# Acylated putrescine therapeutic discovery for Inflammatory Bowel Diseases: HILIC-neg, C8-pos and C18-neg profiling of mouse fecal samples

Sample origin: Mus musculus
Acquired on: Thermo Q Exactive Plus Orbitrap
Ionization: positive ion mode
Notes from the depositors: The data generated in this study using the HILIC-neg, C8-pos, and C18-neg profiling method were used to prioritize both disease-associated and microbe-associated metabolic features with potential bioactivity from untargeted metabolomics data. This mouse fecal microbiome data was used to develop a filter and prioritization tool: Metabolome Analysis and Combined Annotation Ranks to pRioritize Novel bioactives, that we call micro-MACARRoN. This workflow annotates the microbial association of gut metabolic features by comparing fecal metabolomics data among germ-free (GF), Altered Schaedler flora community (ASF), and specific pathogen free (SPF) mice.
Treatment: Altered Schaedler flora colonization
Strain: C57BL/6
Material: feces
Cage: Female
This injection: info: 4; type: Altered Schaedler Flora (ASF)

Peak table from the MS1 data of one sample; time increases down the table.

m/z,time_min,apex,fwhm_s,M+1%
508.347,5.82,5.2e5,3,-
581.755,5.82,2.9e5,2,-
554.176,5.82,2.9e5,2,-
665.499,5.82,2.2e5,2,-
385.311,5.83,1.1e6,9,-
1037.826,5.83,6.8e5,4,-
757.655,5.83,5.7e5,1,-
611.420,5.83,6.3e5,2,-
510.392,5.83,4.1e5,3,-
457.283,5.84,1.1e6,9,-
547.062,5.84,5.8e5,1,-
468.344,5.84,5.7e5,3,-
725.610,5.85,5.8e5,3,-
317.305,5.86,4.2e5,6,-
360.337,5.86,1.4e6,3,-
1038.830,5.86,6.3e5,3,-
818.566,5.87,1.0e6,3,-
576.412,5.87,4.1e5,3,-
763.564,5.87,7.2e5,7,-
399.328,5.87,5.7e5,9,-
745.645,5.88,1.1e6,5,-
384.306,5.88,1.1e6,5,-
815.591,5.88,9.5e5,5,-
547.395,5.88,5.3e5,3,-
707.599,5.89,1.1e6,6,-
381.277,5.90,1.3e6,4,-
768.577,5.90,1.1e6,5,-
359.352,5.90,1.1e6,2,-
561.737,5.90,5.1e5,1,-
755.655,5.90,5.6e5,1,-
725.610,5.90,4.4e5,2,-
782.666,5.91,5.9e5,3,-
642.603,5.91,4.4e5,3,-
350.305,5.91,4.2e5,2,-
666.001,5.91,4.1e5,5,-
359.496,5.91,3.6e5,2,-
368.425,5.91,1.2e6,4,-
525.271,5.91,3.1e5,5,-
741.515,5.92,6.6e5,3,-
576.412,5.92,3.4e5,2,-
630.454,5.92,2.8e5,2,-
421.368,5.92,4.1e5,3,-
601.438,5.92,3.7e5,2,-
307.263,5.92,2.7e5,2,-
517.711,5.92,2.7e5,3,-
349.314,5.92,2.6e5,6,-
372.346,5.92,2.3e5,2,-
449.284,5.93,1.3e6,6,25
757.655,5.93,6.6e5,4,-
385.331,5.93,4.1e5,5,-
509.350,5.93,2.9e5,3,-
406.297,5.93,2.7e5,4,-
466.274,5.93,2.5e5,4,-
724.024,5.93,2.5e5,2,-
425.304,5.93,5.2e5,5,-
579.243,5.93,4.2e5,4,-
386.315,5.93,2.4e5,2,-
417.357,5.94,1.0e6,5,12
766.605,5.94,5.0e5,3,-
532.386,5.94,3.5e5,2,61
508.347,5.94,7.1e5,4,-
513.302,5.94,5.0e5,4,32
601.416,5.94,3.3e5,2,-
420.348,5.94,2.3e5,2,-
511.255,5.95,1.0e6,6,-
586.428,5.95,2.3e5,2,-
407.293,5.95,1.1e6,6,-
764.605,5.95,3.2e5,2,-
517.272,5.95,2.3e5,3,-
594.412,5.96,4.4e5,3,-
616.092,5.96,3.9e5,7,-
450.394,5.96,2.8e5,5,-
664.585,5.96,2.5e5,7,-
421.309,5.96,3.8e5,6,-
432.359,5.96,2.9e5,5,-
572.087,5.96,2.4e5,1,-
711.574,5.97,7.4e5,6,48
430.369,5.97,3.1e5,5,-
601.103,5.97,2.2e5,5,-
455.349,5.98,8.8e5,4,29
571.753,5.98,2.6e5,2,-
464.409,5.99,3.6e5,3,31
616.427,5.99,3.7e5,6,-
610.770,6.01,2.4e5,7,-
407.313,6.02,5.7e5,4,-
351.288,6.02,2.2e5,4,25
408.308,6.03,8.4e5,116,-
771.574,6.03,9.1e5,4,52
449.337,6.03,8.4e5,4,26
279.159,6.04,5.4e5,5,19
288.922,6.04,2.7e5,20,-
626.349,6.04,2.3e5,3,46
429.240,6.05,4.5e5,4,31
596.094,6.05,3.1e5,6,61
631.102,6.05,2.6e5,7,-
626.463,6.05,3.3e5,4,50
610.436,6.05,2.4e5,7,-
595.760,6.06,3.3e5,7,-
581.084,6.07,3.7e5,7,93
552.403,6.07,5.4e5,5,-
